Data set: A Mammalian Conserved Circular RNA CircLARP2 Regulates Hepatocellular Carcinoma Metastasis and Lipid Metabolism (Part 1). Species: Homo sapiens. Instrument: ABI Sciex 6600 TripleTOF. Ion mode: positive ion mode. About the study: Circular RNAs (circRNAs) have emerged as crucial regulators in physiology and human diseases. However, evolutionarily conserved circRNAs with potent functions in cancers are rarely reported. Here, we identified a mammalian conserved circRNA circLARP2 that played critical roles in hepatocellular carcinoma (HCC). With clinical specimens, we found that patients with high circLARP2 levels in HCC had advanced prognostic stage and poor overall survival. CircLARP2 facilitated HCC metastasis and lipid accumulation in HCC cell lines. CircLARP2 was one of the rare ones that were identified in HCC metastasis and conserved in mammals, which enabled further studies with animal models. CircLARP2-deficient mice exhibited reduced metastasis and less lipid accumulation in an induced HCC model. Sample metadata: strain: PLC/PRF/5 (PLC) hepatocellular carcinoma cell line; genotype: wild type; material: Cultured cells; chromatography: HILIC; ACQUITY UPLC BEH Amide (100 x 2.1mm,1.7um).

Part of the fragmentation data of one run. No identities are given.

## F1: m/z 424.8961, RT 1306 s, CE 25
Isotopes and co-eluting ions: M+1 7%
[
90.9770 / 493
164.9200 / 43
220.9340 / 1000
288.9213 / 739
356.8481 / 127
374.8581 / 67
]

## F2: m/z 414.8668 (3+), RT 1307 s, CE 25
[
80.9483 / 317
82.9448 / 35
89.0599 / 63
90.9769 / 366
96.9225 / 34
119.0855 / 1000
133.0856 / 68
158.9626 / 53
164.9203 / 186
192.9394 / 33
210.9059 / 43
220.9339 / 805
232.9071 / 38
260.9270 / 48
278.8966 / 845
288.9211 / 850
306.8538 / 47
344.9752 / 112
346.8876 / 232
355.0694 / 109
491.0836 / 39
1241.6057 / 39
]

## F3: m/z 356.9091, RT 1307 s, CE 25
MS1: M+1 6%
[
90.9770 / 574
158.9641 / 32
220.9341 / 1000
288.9212 / 480
]

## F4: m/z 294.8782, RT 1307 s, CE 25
[
90.9770 / 212
96.9221 / 79
137.0595 / 43
158.9638 / 175
164.9202 / 1000
167.1425 / 41
226.8904 / 140
226.9504 / 42
244.9011 / 161
266.8922 / 89
267.9158 / 30
277.2155 / 134
294.8785 / 63
]

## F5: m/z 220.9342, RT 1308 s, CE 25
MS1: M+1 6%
[
90.9769 / 1000
]

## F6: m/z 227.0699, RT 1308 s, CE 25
[
84.9600 / 200
90.9769 / 1000
102.9705 / 34
125.9861 / 99
143.9965 / 154
158.9637 / 170
163.0273 / 54
]

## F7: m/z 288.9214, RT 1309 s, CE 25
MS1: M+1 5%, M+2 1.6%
[
90.9769 / 1000
220.9339 / 600
]

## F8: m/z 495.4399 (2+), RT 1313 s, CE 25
[
81.0700 / 72
83.0857 / 61
85.1013 / 73
90.9768 / 60
95.0859 / 154
97.1014 / 41
109.1011 / 90
123.1166 / 46
164.9201 / 55
183.1738 / 111
211.2046 / 35
239.2357 / 66
318.7908 / 154
319.7997 / 26
336.8017 / 229
377.8370 / 43
383.1408 / 123
395.8515 / 63
436.8907 / 95
439.2017 / 305
439.2647 / 28
495.4398 / 1000
]

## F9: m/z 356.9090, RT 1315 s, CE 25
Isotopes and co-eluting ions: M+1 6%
[
90.9769 / 539
220.9340 / 1000
288.9214 / 450
]

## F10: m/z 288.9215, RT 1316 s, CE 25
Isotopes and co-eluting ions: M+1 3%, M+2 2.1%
[
90.9769 / 1000
220.9340 / 586
]

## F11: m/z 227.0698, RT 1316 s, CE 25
[
84.9600 / 354
90.9769 / 1000
102.9704 / 53
125.9861 / 168
143.9965 / 262
158.9638 / 169
162.0069 / 36
163.0273 / 92
167.0125 / 52
186.0430 / 48
189.1119 / 31
]

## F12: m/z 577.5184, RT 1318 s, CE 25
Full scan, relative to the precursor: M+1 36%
[
81.0703 / 126
83.0861 / 144
85.1015 / 76
90.9765 / 54
93.0697 / 27
95.0858 / 189
97.1014 / 107
107.0848 / 22
109.1014 / 167
111.1164 / 52
121.1007 / 64
123.1167 / 64
135.1158 / 55
137.1316 / 35
149.1317 / 24
239.0950 / 28
239.2371 / 73
247.2411 / 28
265.2517 / 103
288.9202 / 29
424.8354 / 29
577.5150 / 1000
]

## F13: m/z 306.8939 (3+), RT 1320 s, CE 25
[
90.9769 / 1000
158.9644 / 94
164.9195 / 243
214.3494 / 53
216.8994 / 101
238.9067 / 183
260.8877 / 85
289.1789 / 125
]

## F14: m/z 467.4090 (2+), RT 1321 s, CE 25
[
80.9482 / 43
81.0704 / 81
83.0860 / 74
85.1016 / 115
90.9769 / 234
95.0858 / 165
97.1014 / 57
109.1015 / 213
123.1171 / 53
137.1322 / 51
155.1431 / 104
183.1736 / 124
194.9349 / 48
211.2059 / 77
220.9339 / 58
239.2375 / 57
262.9217 / 115
288.9206 / 44
349.8557 / 39
367.8626 / 41
417.8446 / 70
467.4133 / 1000
]

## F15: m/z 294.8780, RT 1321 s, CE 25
[
81.0700 / 32
90.9770 / 139
96.9219 / 69
137.0595 / 56
158.9638 / 119
164.9201 / 1000
167.1422 / 31
226.8900 / 118
244.9009 / 185
259.2057 / 34
266.8923 / 117
267.9182 / 34
277.2152 / 151
294.8784 / 81
]

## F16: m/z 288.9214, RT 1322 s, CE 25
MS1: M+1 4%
[
90.9769 / 1000
220.9339 / 596
]

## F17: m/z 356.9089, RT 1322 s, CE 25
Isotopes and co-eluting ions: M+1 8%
[
90.9770 / 603
158.9638 / 38
220.9340 / 1000
288.9212 / 494
]

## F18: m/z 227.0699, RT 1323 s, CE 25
[
84.9601 / 460
90.9769 / 1000
102.9705 / 73
125.9861 / 219
143.9966 / 357
145.0169 / 34
158.9638 / 177
162.0072 / 50
163.0273 / 122
167.0126 / 66
186.0432 / 63
]

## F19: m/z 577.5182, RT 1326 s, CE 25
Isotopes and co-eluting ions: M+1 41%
[
81.0702 / 137
83.0859 / 147
85.1017 / 90
90.9767 / 62
95.0858 / 201
97.1012 / 77
107.0856 / 31
109.1014 / 121
111.1166 / 50
121.1011 / 83
123.1164 / 67
135.1159 / 70
149.1321 / 37
214.1193 / 42
239.0937 / 30
239.2376 / 80
247.2411 / 30
265.2520 / 93
288.9202 / 30
424.8318 / 33
481.8302 / 28
577.5148 / 1000
]

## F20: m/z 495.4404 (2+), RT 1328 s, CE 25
[
81.0699 / 81
83.0858 / 66
85.1014 / 84
90.9767 / 93
95.0859 / 142
97.1011 / 39
109.1010 / 91
123.1169 / 57
183.1740 / 100
220.9342 / 42
239.2365 / 66
282.9041 / 67
301.8506 / 44
318.7909 / 168
336.8016 / 273
359.8176 / 51
377.8385 / 48
383.1376 / 117
395.8515 / 86
436.8922 / 102
439.2031 / 306
495.4399 / 1000
]

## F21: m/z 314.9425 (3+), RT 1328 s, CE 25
[
80.9481 / 73
90.9768 / 110
139.1115 / 76
164.9196 / 207
184.8885 / 156
203.1273 / 436
206.9106 / 66
224.9212 / 79
232.8900 / 95
246.8597 / 194
246.9452 / 105
249.9364 / 65
250.9004 / 730
259.1908 / 184
264.8694 / 222
268.9109 / 1000
273.9166 / 137
280.2352 / 161
286.9214 / 87
291.9260 / 96
298.2473 / 174
310.9568 / 68
]

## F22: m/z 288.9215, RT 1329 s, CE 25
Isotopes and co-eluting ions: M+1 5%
[
90.9769 / 1000
220.9340 / 569
]

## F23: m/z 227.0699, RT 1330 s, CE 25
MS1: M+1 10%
[
84.9601 / 539
90.9770 / 1000
102.9705 / 96
125.0959 / 38
125.9862 / 268
143.9966 / 423
145.0171 / 39
158.9637 / 154
162.0070 / 60
163.0275 / 135
167.0124 / 75
186.0436 / 83
]

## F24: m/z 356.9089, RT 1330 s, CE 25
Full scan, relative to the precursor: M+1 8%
[
90.9770 / 589
220.9341 / 1000
226.8920 / 30
288.9211 / 418
328.8631 / 39
]

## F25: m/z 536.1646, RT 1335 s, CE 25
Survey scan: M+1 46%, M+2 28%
[
76.9532 / 36
79.0415 / 35
80.9481 / 85
82.9453 / 67
90.9770 / 375
149.0447 / 87
167.0548 / 228
220.9336 / 69
239.0945 / 129
262.9205 / 91
281.0523 / 106
299.0605 / 1000
330.8452 / 199
344.9739 / 74
359.0311 / 93
399.8324 / 74
415.0355 / 272
417.8425 / 104
467.8179 / 111
503.1077 / 68
506.1875 / 44
]

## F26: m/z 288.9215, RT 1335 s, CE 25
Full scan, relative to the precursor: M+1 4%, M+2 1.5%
[
90.9769 / 1000
220.9340 / 615
]

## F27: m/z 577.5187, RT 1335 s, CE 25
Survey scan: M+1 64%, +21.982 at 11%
[
81.0702 / 119
83.0860 / 136
85.1012 / 71
90.9765 / 64
95.0858 / 190
97.1014 / 108
107.0853 / 30
109.1012 / 118
111.1165 / 46
121.1014 / 76
123.1166 / 70
135.1165 / 38
149.1320 / 35
151.1471 / 25
239.0935 / 29
239.2354 / 79
247.2417 / 35
265.2517 / 96
288.9212 / 30
355.0696 / 36
481.8367 / 31
577.5146 / 1000
]

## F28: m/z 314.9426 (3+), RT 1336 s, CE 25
[
80.9482 / 74
90.9770 / 147
139.1117 / 63
164.9199 / 180
184.8889 / 129
185.1163 / 55
203.1273 / 364
206.9111 / 66
224.9214 / 78
232.8904 / 172
246.8586 / 156
246.9456 / 73
250.9007 / 708
259.1902 / 189
264.8688 / 152
268.9108 / 1000
273.9160 / 136
280.2352 / 162
286.9225 / 68
291.9267 / 116
298.2458 / 172
310.9578 / 73
]

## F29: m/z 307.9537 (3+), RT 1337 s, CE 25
[
90.9769 / 600
170.9579 / 96
184.8855 / 153
202.8949 / 344
220.9055 / 975
225.9113 / 176
226.8926 / 550
238.9161 / 199
242.9086 / 126
243.9214 / 1000
244.9032 / 500
261.9312 / 165
262.8885 / 135
266.9262 / 384
267.9188 / 152
284.9359 / 377
285.0077 / 103
286.9504 / 107
290.1809 / 144
290.2144 / 158
301.8102 / 97
307.9552 / 101
]

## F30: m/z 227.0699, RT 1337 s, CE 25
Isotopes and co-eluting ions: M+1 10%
[
84.9601 / 761
90.9769 / 1000
102.9705 / 139
109.1008 / 31
120.9809 / 41
125.0963 / 62
125.9862 / 358
143.9966 / 586
145.0168 / 55
158.9637 / 145
162.0069 / 86
163.0275 / 188
167.0127 / 123
181.0374 / 40
186.0433 / 100
189.1117 / 56
191.1063 / 41
209.1155 / 31
209.1524 / 37
]

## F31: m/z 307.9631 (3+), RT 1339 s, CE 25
[
84.1366 / 93
90.9770 / 1000
96.1172 / 91
146.9044 / 103
201.7134 / 104
202.8955 / 194
220.9052 / 447
225.9118 / 187
226.8926 / 509
238.9158 / 141
242.9069 / 211
243.9214 / 589
244.9024 / 355
265.9225 / 110
266.9285 / 444
267.9187 / 118
284.9372 / 521
285.0053 / 131
290.1784 / 131
290.2129 / 146
326.9834 / 132
332.2123 / 101
]

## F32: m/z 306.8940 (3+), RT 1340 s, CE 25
[
90.9769 / 1000
158.9638 / 79
164.9189 / 77
216.8989 / 87
238.9067 / 221
260.8883 / 83
289.1798 / 87
]

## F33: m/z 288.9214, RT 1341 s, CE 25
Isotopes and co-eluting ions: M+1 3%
[
90.9769 / 1000
220.9340 / 590
]

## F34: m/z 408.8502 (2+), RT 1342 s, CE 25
[
80.9482 / 1000
90.9769 / 387
107.9669 / 194
158.9631 / 115
164.9203 / 216
204.9553 / 77
220.9336 / 153
226.9508 / 79
232.9079 / 58
272.9430 / 129
278.8933 / 158
282.9035 / 323
294.8747 / 57
300.9156 / 66
323.9316 / 57
340.8633 / 457
350.8216 / 63
350.8924 / 228
358.8798 / 86
363.3046 / 55
368.8241 / 89
381.8391 / 53
]

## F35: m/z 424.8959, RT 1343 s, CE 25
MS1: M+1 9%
[
90.9769 / 577
95.0858 / 32
96.9219 / 36
158.9641 / 40
164.9198 / 66
213.9245 / 49
220.9340 / 1000
226.8917 / 65
244.9012 / 56
288.9213 / 664
288.9582 / 33
294.8778 / 52
306.8719 / 38
328.8636 / 56
356.8478 / 218
374.8592 / 124
378.8398 / 32
397.8732 / 45
]

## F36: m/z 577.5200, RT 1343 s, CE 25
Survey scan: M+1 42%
[
81.0703 / 117
83.0859 / 124
85.1014 / 93
90.9765 / 68
91.0574 / 31
95.0858 / 195
97.1015 / 87
109.1014 / 123
111.1167 / 58
121.1007 / 63
123.1166 / 71
135.1166 / 63
137.1317 / 37
149.1324 / 45
216.1098 / 29
239.0949 / 36
239.2361 / 80
247.2409 / 29
265.2520 / 86
288.9203 / 36
481.8347 / 28
577.5151 / 1000
]

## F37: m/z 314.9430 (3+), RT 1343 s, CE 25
[
80.9481 / 59
90.9770 / 80
139.1111 / 51
164.9203 / 161
184.8888 / 73
203.1272 / 330
206.9108 / 67
222.9052 / 49
224.9215 / 106
232.8905 / 132
246.8596 / 108
246.9453 / 77
250.9004 / 824
259.1909 / 144
264.8701 / 107
268.9109 / 1000
273.9172 / 128
280.2355 / 154
286.9214 / 56
291.9266 / 122
298.2462 / 148
310.9589 / 58
]

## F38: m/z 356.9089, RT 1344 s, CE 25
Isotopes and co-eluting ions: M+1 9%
[
90.9770 / 620
158.9639 / 30
220.9341 / 1000
226.8910 / 31
244.9012 / 32
288.9214 / 418
328.8630 / 50
]

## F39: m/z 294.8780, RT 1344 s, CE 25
[
81.0703 / 51
83.0857 / 39
90.9769 / 170
95.0857 / 42
96.9218 / 106
109.1012 / 45
119.0854 / 39
137.0593 / 75
137.0957 / 40
141.1273 / 45
158.9637 / 101
164.9201 / 1000
167.1422 / 72
178.9013 / 38
226.8898 / 139
244.9010 / 189
248.8817 / 39
259.2056 / 54
266.8919 / 251
267.9174 / 41
277.2158 / 256
294.8792 / 99
]

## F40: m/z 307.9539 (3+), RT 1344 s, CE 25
[
88.1125 / 71
90.9770 / 211
91.0565 / 54
184.8850 / 103
202.8947 / 370
220.9056 / 1000
225.9107 / 195
226.8926 / 423
238.9160 / 242
243.9216 / 996
244.9032 / 415
261.9322 / 123
262.9534 / 65
266.9326 / 243
267.9184 / 100
273.1323 / 69
284.9347 / 250
285.0092 / 57
285.9675 / 75
290.1802 / 74
290.2132 / 55
326.9814 / 64
]

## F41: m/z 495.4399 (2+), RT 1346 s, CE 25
[
80.9482 / 34
81.0702 / 54
83.0857 / 67
85.1015 / 63
90.9768 / 103
95.0857 / 145
97.1011 / 34
109.1012 / 104
123.1174 / 52
183.1748 / 114
214.5251 / 64
220.9336 / 35
239.2365 / 48
282.9054 / 43
318.7917 / 145
319.7974 / 39
336.8019 / 207
383.1391 / 127
395.8521 / 50
436.8905 / 94
439.2031 / 281
495.4399 / 1000
]

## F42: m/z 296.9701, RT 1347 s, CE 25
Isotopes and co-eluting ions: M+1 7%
[
80.9483 / 55
81.0703 / 40
90.9769 / 62
95.0860 / 61
100.0757 / 31
109.1015 / 39
121.1009 / 48
169.1583 / 36
186.9223 / 31
204.9322 / 39
214.9171 / 202
232.9277 / 1000
243.2106 / 50
250.9382 / 587
251.2359 / 39
255.9436 / 156
256.2632 / 99
261.2205 / 60
273.9534 / 64
274.9746 / 63
279.2311 / 318
292.9855 / 57
]

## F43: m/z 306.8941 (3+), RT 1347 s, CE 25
[
88.1124 / 63
90.9769 / 1000
158.9632 / 92
164.9196 / 77
214.1041 / 34
216.8995 / 80
238.9069 / 196
246.8605 / 31
260.8862 / 85
264.8694 / 31
271.1687 / 43
289.1789 / 105
]

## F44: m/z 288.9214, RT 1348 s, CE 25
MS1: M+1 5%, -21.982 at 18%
[
90.9769 / 1000
220.9340 / 599
]

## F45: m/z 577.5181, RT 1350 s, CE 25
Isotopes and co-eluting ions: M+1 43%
[
80.9480 / 23
81.0703 / 156
83.0858 / 129
85.1016 / 83
90.9767 / 48
95.0858 / 237
97.1012 / 131
107.9670 / 23
109.1014 / 154
111.1167 / 56
121.1009 / 61
123.1164 / 83
135.1161 / 67
137.1322 / 29
149.1324 / 32
239.0939 / 25
239.2360 / 70
247.2408 / 35
265.2520 / 89
355.0665 / 35
356.8420 / 21
577.5150 / 1000
]

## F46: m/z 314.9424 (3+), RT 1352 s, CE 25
[
90.9770 / 62
121.1015 / 49
139.1118 / 65
164.9207 / 80
184.8888 / 145
185.1164 / 52
203.1273 / 313
206.9113 / 59
222.9071 / 48
224.9218 / 94
232.8906 / 120
246.8586 / 255
250.9004 / 747
259.1898 / 141
264.8687 / 188
268.9107 / 1000
273.9169 / 124
280.2346 / 126
286.9214 / 84
291.9270 / 132
298.2442 / 104
310.9592 / 63
]

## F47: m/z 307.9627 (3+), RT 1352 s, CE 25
[
90.9769 / 1000
158.9638 / 112
184.8842 / 156
202.8942 / 219
220.9051 / 892
225.9121 / 123
226.8926 / 731
238.9170 / 177
242.9072 / 163
243.9212 / 861
244.9021 / 518
258.8913 / 113
261.9334 / 150
262.8861 / 123
263.2378 / 111
266.9264 / 458
267.9207 / 190
273.1346 / 137
284.9375 / 601
286.9496 / 114
290.1813 / 138
290.2461 / 167
]

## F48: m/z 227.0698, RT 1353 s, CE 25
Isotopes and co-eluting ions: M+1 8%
[
84.9600 / 810
90.9769 / 1000
97.1014 / 31
102.9704 / 143
120.9807 / 37
125.0959 / 59
125.9861 / 413
143.9965 / 616
145.0169 / 53
158.9639 / 161
162.0069 / 81
163.0273 / 222
167.0122 / 139
181.0385 / 46
186.0429 / 82
189.1114 / 42
191.1060 / 34
]

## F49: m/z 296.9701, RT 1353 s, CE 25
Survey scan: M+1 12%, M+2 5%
[
80.9481 / 54
81.0703 / 34
90.9770 / 60
95.0857 / 51
100.0755 / 32
109.1012 / 34
121.1013 / 37
169.1593 / 31
186.9230 / 40
204.9330 / 48
214.9169 / 227
232.9276 / 1000
243.2107 / 41
250.9381 / 570
255.9436 / 142
256.2630 / 79
261.2206 / 55
273.9539 / 77
274.9743 / 70
279.2310 / 256
292.9854 / 37
]

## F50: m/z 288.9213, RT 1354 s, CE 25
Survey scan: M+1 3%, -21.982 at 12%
[
90.9769 / 1000
220.9340 / 594
]

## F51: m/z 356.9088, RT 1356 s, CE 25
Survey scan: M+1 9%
[
90.9769 / 583
158.9632 / 33
220.9339 / 1000
288.9212 / 445
328.8634 / 57
]

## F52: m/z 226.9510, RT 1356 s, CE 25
[
84.9600 / 772
90.9769 / 1000
102.9703 / 113
120.9804 / 37
125.0959 / 60
125.9861 / 387
143.9965 / 596
145.0165 / 46
158.9637 / 156
162.0069 / 84
163.0272 / 194
167.0125 / 127
167.0695 / 33
181.0371 / 41
186.0432 / 97
189.1113 / 39
191.1065 / 54
209.1168 / 36
]

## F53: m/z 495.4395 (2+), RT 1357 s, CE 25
[
80.9481 / 53
81.0702 / 63
83.0858 / 59
85.1014 / 81
90.9768 / 99
95.0856 / 126
109.1010 / 135
183.1738 / 112
239.2366 / 43
282.9044 / 55
318.7918 / 212
319.8012 / 42
327.0793 / 44
336.8017 / 361
350.8940 / 61
359.8201 / 69
369.8006 / 40
383.1411 / 138
395.8535 / 93
436.8909 / 136
439.2014 / 381
495.4402 / 1000
]

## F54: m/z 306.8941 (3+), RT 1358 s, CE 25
[
90.9769 / 1000
158.9640 / 68
164.9207 / 56
216.8995 / 94
238.9068 / 236
260.8866 / 91
289.1789 / 112
]

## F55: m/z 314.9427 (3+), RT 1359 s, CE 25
[
80.9481 / 44
90.9767 / 69
121.1009 / 46
139.1115 / 60
164.9203 / 82
184.8888 / 141
203.1270 / 307
206.9107 / 55
224.9208 / 87
232.8902 / 112
246.8585 / 167
250.8706 / 43
250.9004 / 763
259.1902 / 143
264.8684 / 155
268.9107 / 1000
273.9182 / 116
280.2351 / 127
286.9214 / 58
291.9276 / 129
298.2458 / 83
310.9585 / 66
]

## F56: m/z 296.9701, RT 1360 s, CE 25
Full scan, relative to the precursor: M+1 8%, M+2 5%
[
80.9483 / 71
81.0702 / 40
90.9769 / 60
95.0858 / 67
100.0760 / 32
109.1013 / 44
121.1008 / 44
186.9227 / 36
204.9328 / 45
214.9169 / 214
232.9276 / 1000
233.2252 / 31
243.2101 / 39
250.9380 / 586
251.2362 / 33
255.9437 / 160
256.2628 / 84
261.2205 / 67
273.9538 / 71
274.9743 / 65
279.2311 / 271
292.9845 / 39
]

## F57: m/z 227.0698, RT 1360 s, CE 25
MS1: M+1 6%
[
84.9600 / 671
90.9769 / 1000
102.9704 / 105
120.9807 / 31
125.0958 / 43
125.9861 / 296
143.9965 / 531
145.0172 / 38
158.9636 / 166
162.0070 / 75
163.0272 / 162
167.0126 / 106
181.0377 / 38
186.0432 / 84
189.1113 / 34
191.1065 / 42
]

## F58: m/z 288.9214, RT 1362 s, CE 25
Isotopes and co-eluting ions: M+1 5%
[
90.9769 / 1000
220.9340 / 579
]

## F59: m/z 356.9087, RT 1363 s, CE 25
[
90.9769 / 584
158.9637 / 36
220.9340 / 1000
288.9210 / 496
328.8622 / 47
]

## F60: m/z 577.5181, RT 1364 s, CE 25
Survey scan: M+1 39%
[
81.0702 / 121
83.0859 / 137
85.1017 / 82
90.9766 / 47
93.0700 / 26
95.0858 / 211
97.1015 / 96
109.1011 / 109
111.1165 / 48
121.1009 / 64
123.1166 / 64
135.1164 / 57
137.1316 / 33
149.1321 / 30
151.1481 / 31
239.0939 / 32
239.2362 / 55
247.2406 / 25
265.2520 / 93
355.0695 / 29
481.8323 / 34
577.5148 / 1000
]

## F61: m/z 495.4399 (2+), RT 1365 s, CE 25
[
81.0701 / 65
83.0857 / 63
85.1013 / 76
90.9766 / 91
95.0855 / 101
109.1010 / 121
123.1167 / 54
183.1736 / 94
211.2040 / 50
220.9341 / 47
239.2373 / 49
282.9053 / 50
318.7924 / 148
336.8018 / 200
350.8938 / 60
369.8004 / 38
377.8399 / 43
383.1389 / 113
395.8520 / 66
436.8915 / 77
439.2029 / 319
495.4398 / 1000
]

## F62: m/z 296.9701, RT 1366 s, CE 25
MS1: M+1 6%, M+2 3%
[
80.9482 / 61
81.0703 / 31
90.9769 / 64
95.0860 / 57
109.1010 / 32
121.1010 / 40
135.1167 / 31
169.1581 / 33
186.9222 / 36
204.9325 / 39
214.9169 / 220
232.9276 / 1000
243.2104 / 37
250.9381 / 531
255.9435 / 158
256.2629 / 75
261.2206 / 48
273.9545 / 59
274.9747 / 52
279.2310 / 237
292.9853 / 36
]

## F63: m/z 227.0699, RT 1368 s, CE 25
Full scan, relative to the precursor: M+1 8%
[
84.9600 / 632
90.9769 / 1000
102.9704 / 99
120.9807 / 33
125.0958 / 49
125.9861 / 320
143.9965 / 496
145.0168 / 33
158.9638 / 148
162.0073 / 68
163.0272 / 165
167.0125 / 97
186.0430 / 71
189.1120 / 38
191.1062 / 33
]
